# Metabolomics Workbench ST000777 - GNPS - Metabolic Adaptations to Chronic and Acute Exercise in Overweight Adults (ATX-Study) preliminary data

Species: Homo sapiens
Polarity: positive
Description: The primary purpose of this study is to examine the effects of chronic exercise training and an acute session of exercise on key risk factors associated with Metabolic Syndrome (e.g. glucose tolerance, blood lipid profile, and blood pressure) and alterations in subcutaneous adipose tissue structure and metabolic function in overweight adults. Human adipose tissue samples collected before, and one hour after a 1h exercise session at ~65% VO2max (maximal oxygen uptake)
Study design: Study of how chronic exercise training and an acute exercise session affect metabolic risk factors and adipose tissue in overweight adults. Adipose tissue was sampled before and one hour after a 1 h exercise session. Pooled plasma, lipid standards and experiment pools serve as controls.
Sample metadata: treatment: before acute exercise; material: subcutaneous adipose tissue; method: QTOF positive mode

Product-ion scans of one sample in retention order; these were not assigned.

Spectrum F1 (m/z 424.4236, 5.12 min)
(89.0574 5), (133.0847 25), (239.1481 34), (239.1629 19), (392.3185 16), (407.3402 100), (407.3904 11), (424.4220 9)

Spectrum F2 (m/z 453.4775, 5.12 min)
(88.1136 65), (102.1384 3), (187.0370 28), (453.4832 100)

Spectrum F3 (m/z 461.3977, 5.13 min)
(131.0877 11), (137.0962 8), (153.0571 25), (155.0707 99), (219.1389 11), (289.2869 8), (340.9713 13), (373.2346 9), (403.3481 14), (419.3464 75), (419.3598 36), (428.3585 10), (429.3645 7), (429.3845 30), (461.3963 100)

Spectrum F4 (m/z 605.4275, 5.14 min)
(117.0664 5), (117.0786 7), (294.2664 35), (398.3215 11), (398.3439 100), (605.4302 81)

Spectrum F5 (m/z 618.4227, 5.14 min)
(59.0633 13), (59.0836 1), (500.1575 3), (559.1635 3), (559.2092 3), (618.4224 100)

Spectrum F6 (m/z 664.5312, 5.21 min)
(227.1957 46), (277.2169 7), (283.2631 2), (664.5344 100)

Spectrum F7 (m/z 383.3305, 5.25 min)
(81.0735 2), (88.1119 4), (107.0526 1), (121.0631 3), (130.9343 4), (135.1196 2), (157.1048 1), (209.1239 2), (271.1518 2), (296.1960 3), (299.1706 1), (322.9890 15), (323.2205 2), (339.0046 9), (366.3694 8), (383.3312 100)

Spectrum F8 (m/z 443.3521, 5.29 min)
(95.0861 4), (139.0773 8), (172.9793 6), (221.1157 5), (305.2761 7), (322.9955 4), (338.9953 9), (339.0113 12), (415.3425 4), (425.3589 22), (443.3518 100)

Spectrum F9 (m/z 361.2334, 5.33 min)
(163.0732 11), (164.0770 6), (240.9888 55), (256.9425 3), (258.9935 3), (301.0483 11), (361.2331 100)

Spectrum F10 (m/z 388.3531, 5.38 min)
(59.0649 3), (89.0541 2), (89.0620 7), (101.0603 3), (111.0435 3), (129.0575 6), (133.0946 4), (147.0655 4), (267.2673 19), (284.2773 3), (284.2963 20), (328.0737 11), (371.2237 17), (371.2387 8), (371.3207 18), (388.3561 100)

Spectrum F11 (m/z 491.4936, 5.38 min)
(59.0627 3), (84.0864 2), (100.1128 43), (101.1146 18), (123.1185 2), (335.3407 2), (392.2897 2), (418.4071 5), (431.2462 4), (432.3560 7), (433.3582 3), (474.4603 8), (491.4923 100)

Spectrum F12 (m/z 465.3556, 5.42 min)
(166.0603 8), (166.0959 4), (402.3530 5), (429.3735 8), (430.3769 100), (432.3595 54), (448.3814 11), (465.3601 27)

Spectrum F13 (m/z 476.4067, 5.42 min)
(167.0685 12), (431.3519 100), (476.4041 4)

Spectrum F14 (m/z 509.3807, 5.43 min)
(207.1338 100), (207.1509 33), (253.1409 18), (431.1872 24), (451.3831 74)

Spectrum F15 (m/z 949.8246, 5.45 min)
(469.3790 9), (470.3694 11), (471.3713 5), (517.4805 11), (518.4556 9), (518.4778 14), (519.4572 8), (519.4872 100), (531.4958 6)

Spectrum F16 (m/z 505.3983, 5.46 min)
(59.0657 11), (505.3927 100)

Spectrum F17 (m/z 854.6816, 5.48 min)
(149.0231 17), (279.1581 6), (391.2837 100), (408.3116 6), (429.3709 15), (447.3375 9), (577.5195 71), (577.5562 4), (626.5225 5), (767.4446 5), (837.5185 5), (854.6849 15)

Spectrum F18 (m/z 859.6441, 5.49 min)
(413.2649 100), (469.3616 19), (859.6338 54)

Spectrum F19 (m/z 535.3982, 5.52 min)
(88.1117 12), (88.1220 3), (133.0943 3), (135.1137 1), (161.1353 4), (171.1455 5), (199.1135 2), (207.1365 15), (235.1288 5), (253.1448 15), (414.9555 14), (461.4180 10), (535.3974 100)

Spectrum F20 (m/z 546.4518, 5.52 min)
(83.0917 16), (100.1061 12), (100.1159 62), (472.4185 17), (473.4139 34), (546.4476 100)

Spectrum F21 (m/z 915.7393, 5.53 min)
(469.3252 35), (469.3623 100), (517.4688 18), (519.4828 16), (613.5013 11), (653.5276 6), (765.4464 6), (855.6384 20), (915.7339 10)

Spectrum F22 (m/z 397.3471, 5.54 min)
(59.0662 13), (109.0638 14), (173.0415 9), (276.9382 14), (397.3527 100)

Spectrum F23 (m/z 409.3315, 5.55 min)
(149.0235 71), (150.0254 47), (167.0381 7), (279.1617 30), (280.1671 12), (391.3185 5), (392.2899 100)

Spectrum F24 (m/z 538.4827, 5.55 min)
(88.1133 58), (151.0763 5), (165.0889 4), (251.1660 8), (264.2705 9), (289.2091 3), (307.2349 6), (321.2407 4), (373.3159 4), (391.3236 7), (409.3154 13), (409.3319 8), (451.3756 77), (538.4791 100)

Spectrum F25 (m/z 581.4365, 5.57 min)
(413.2723 4), (581.4301 100)

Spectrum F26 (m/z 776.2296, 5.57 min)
(281.0544 28), (341.0230 6), (355.0807 32), (371.0953 52), (429.0768 14), (445.1169 38), (503.1118 23), (590.5206 71), (593.4448 33), (714.0917 36), (717.4384 36), (741.1810 27), (776.2245 100)

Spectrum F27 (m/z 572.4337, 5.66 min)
(165.0904 7), (219.1356 1), (361.2672 4), (413.2781 1), (414.2669 5), (414.3271 2), (429.3721 27), (447.3929 5), (452.3793 1), (526.4370 5), (554.4194 11), (555.4147 2), (572.4318 100)

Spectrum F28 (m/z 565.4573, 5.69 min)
(59.0618 23), (337.2738 12), (429.3752 44), (489.3898 78), (565.4578 100)

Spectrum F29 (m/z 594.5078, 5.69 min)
(88.1147 12), (429.3713 5), (469.3658 100), (489.3900 15)

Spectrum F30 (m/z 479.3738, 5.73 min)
(88.1135 100), (89.1174 24), (125.0592 5), (127.0727 6), (153.0558 4), (155.0677 25), (173.0809 7), (363.3257 18), (373.3513 7), (391.3527 10), (401.3391 5), (419.3480 46), (433.3533 7), (433.3720 6), (437.3660 7), (461.3576 21)

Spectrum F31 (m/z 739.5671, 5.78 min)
(184.0722 6), (311.2538 5), (312.2550 3), (556.4976 11), (556.5191 6), (597.4811 9), (598.4869 61), (680.4849 12), (680.5171 6), (739.5640 100)

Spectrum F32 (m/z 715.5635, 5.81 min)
(184.0723 13), (520.4986 5), (573.4839 24), (574.4912 100), (600.5036 5), (616.1702 11), (667.4653 8), (703.5844 10), (704.5772 7), (705.5754 16), (715.5625 31)

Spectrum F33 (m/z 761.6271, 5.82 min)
(184.0722 29), (576.4962 8), (703.5696 100)

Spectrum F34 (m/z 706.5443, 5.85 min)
(184.0730 100), (185.0764 37), (186.0775 28)

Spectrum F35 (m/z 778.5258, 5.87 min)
(522.3521 1), (573.4859 2), (595.4640 12), (719.4664 16), (776.0271 1), (778.5330 100)

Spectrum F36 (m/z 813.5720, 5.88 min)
(341.3064 6), (342.3089 6), (627.5320 12), (628.5361 100)

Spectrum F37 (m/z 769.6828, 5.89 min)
(184.0728 50), (185.0764 7), (385.3457 100), (709.6011 4), (769.6859 23)

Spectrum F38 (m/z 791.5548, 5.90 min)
(603.5246 5), (604.5418 33), (605.5438 41), (606.5430 100), (673.2434 8), (791.5523 94)

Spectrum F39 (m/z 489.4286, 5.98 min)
(137.0946 5), (147.1132 5), (151.0710 5), (165.0909 14), (169.0842 10), (177.0902 26), (189.1712 5), (317.0960 6), (359.1913 6), (359.2115 6), (360.2153 5), (369.3485 31), (373.3224 6), (387.3623 9), (401.3691 7), (403.3895 8), (411.3527 5), (429.3739 100), (447.3874 44), (471.3735 6), (472.3267 24)

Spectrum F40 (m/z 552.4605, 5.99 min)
(88.1139 5), (255.1914 12), (257.2117 28), (317.2495 5), (335.2509 15), (335.2648 20), (337.2650 6), (337.2755 29), (355.0705 7), (517.4202 100), (535.4285 36), (535.4602 6), (552.4641 47)

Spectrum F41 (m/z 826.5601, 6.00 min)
(341.3023 8), (455.1860 5), (459.2168 17), (603.5361 6), (627.5306 80), (641.5450 19), (739.4523 100), (826.5530 99)

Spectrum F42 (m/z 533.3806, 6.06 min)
(81.0773 2), (123.1212 5), (137.0613 3), (139.0742 2), (147.1151 2), (155.0723 6), (165.1241 2), (171.1358 4), (189.1335 4), (193.1235 3), (207.1375 20), (207.1599 2), (235.1327 5), (253.1408 12), (389.3427 3), (394.3501 3), (394.3801 2), (432.4139 2), (442.4118 2), (460.4120 31), (497.3521 2), (515.3736 19), (516.3436 2), (518.4384 3), (533.3796 100)

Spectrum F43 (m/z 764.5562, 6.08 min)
(184.0735 10), (579.5333 100), (623.4979 12), (706.5283 6)

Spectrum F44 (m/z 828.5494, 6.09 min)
(307.2656 1), (425.3317 1), (438.3599 1), (460.2308 1), (513.2372 1), (531.3793 3), (579.5400 1), (623.5124 1), (629.5186 2), (629.5470 2), (645.4796 14), (741.5356 1), (769.4708 14), (770.5632 8), (811.5994 3), (828.5437 100)

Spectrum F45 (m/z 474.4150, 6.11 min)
(59.0638 15), (151.0721 5), (413.2676 17), (414.2731 38), (416.3653 100), (457.3660 5), (474.4144 44)

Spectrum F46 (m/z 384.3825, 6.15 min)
(57.0744 17), (73.0303 20), (100.1158 4), (121.0655 16), (165.0909 14), (209.1198 4), (227.1275 45), (255.1228 100), (311.2943 28), (367.2561 9), (384.3838 90)

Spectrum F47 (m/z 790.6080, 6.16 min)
(184.0730 18), (605.5403 20), (732.5505 100)

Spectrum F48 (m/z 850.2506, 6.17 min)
(184.0758 4), (207.0341 2), (221.0803 3), (223.0572 2), (266.9992 7), (281.0501 10), (297.0859 2), (341.0139 6), (355.0690 45), (371.1021 29), (429.0850 7), (445.1209 17), (503.1049 9), (519.1397 2), (579.5239 3), (718.5721 2), (718.5905 4), (733.5716 2), (789.4895 6), (789.5173 6), (790.4886 24), (815.2084 18), (850.2443 100)

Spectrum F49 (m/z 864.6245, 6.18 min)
(184.0724 12), (679.5706 7), (804.4639 11), (804.4943 5), (806.5656 100), (864.6236 38)

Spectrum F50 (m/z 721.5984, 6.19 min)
(184.0733 20), (185.0758 10), (186.0767 10), (187.0796 3), (721.5981 100)

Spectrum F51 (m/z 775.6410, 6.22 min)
(184.0734 22), (195.0038 4), (579.5327 4), (717.5887 100), (775.6374 14)
